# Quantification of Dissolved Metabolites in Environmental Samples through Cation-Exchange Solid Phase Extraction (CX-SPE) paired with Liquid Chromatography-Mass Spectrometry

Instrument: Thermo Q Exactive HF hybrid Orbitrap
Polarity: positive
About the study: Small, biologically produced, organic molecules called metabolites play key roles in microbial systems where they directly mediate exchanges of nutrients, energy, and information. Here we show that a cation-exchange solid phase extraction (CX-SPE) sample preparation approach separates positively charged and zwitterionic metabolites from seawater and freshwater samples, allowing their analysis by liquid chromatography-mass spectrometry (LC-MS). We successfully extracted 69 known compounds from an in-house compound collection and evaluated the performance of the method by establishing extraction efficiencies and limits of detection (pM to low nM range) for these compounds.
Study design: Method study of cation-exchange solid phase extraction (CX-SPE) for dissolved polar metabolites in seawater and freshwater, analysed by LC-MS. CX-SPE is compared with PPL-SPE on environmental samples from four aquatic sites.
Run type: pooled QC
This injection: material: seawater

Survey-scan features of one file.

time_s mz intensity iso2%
825 128.954 2.3e6 -
827 60.058 4.3e5 -
830 87.092 1.9e5 -
846 168.946 2.0e5 -
848 60.058 4.3e5 -
848 234.918 2.6e5 -
852 60.058 4.4e5 -
865 60.058 4.7e5 -
866 62.061 2.8e5 -
866 268.947 2.7e5 -
867 287.991 3.5e5 4
867 470.941 3.1e5 9
868 319.107 1.4e6 4
868 246.965 7.8e5 4
882 204.913 1.8e5 -
886 164.921 7.9e5 -
888 87.092 5.4e5 -
889 284.870 2.1e5 -
889 111.092 2.4e5 -
893 257.091 2.0e5 -
896 60.058 6.0e5 -
896 133.028 4.2e5 -
896 137.983 4.0e5 -
897 215.081 3.2e6 -
902 142.939 8.3e5 -
902 262.888 7.4e5 -
902 382.837 2.9e5 -
903 270.148 2.5e6 5
903 60.064 1.9e6 -
903 87.092 7.3e5 -
903 97.077 3.4e5 -
903 111.092 3.3e5 -
903 113.108 1.7e5 -
904 73.077 6.8e5 -
904 85.077 1.7e5 -
905 284.870 2.1e5 -
909 164.921 8.3e5 -
909 104.071 2.1e5 -
911 204.913 2.4e5 -
927 162.009 2.1e5 -
946 62.061 1.8e5 -
975 87.092 3.9e5 -
1012 189.160 4.4e5 -
1021 153.090 1.6e5 -
1022 87.092 5.6e5 -
1022 111.092 1.8e5 -
1028 104.107 2.4e6 -
1032 87.092 1.6e5 -
1053 87.092 2.2e5 -
1073 60.058 5.5e5 -
1120 87.092 2.5e5 -
1167 87.092 7.6e5 -
1167 179.035 3.8e5 -
1167 111.092 2.2e5 -
1167 156.991 2.1e5 -
1167 181.034 1.7e5 -
1172 61.049 1.7e5 -
1187 175.119 2.3e5 -
1191 143.040 3.0e5 -
1209 87.092 1.6e5 -
1268 128.954 2.8e6 -
1268 168.946 2.6e5 -
1279 234.918 3.4e5 -
1279 139.018 3.2e5 -
1279 97.992 3.0e5 -
1284 144.928 2.2e5 -
1288 274.910 1.8e5 -
1292 87.092 3.8e6 -
1292 111.092 2.3e6 -
1292 103.087 1.5e6 -
1292 126.103 1.5e6 -
1292 97.077 1.2e6 -
1292 109.076 8.0e5 -
1292 100.087 5.8e5 -
1292 142.098 5.4e5 -
1292 117.103 5.1e5 -
1292 127.087 4.8e5 -
1292 84.045 4.6e5 -
1292 96.056 4.0e5 -
1292 115.087 3.8e5 -
1292 154.098 3.3e5 -
1292 113.108 2.9e5 -
1292 99.092 2.7e5 -
1292 138.103 2.7e5 -
1292 165.114 2.7e5 -
1292 151.098 2.6e5 -
1292 129.102 2.3e5 -
1292 114.092 2.2e5 -
1292 89.071 2.1e5 -
1292 131.082 1.9e5 -
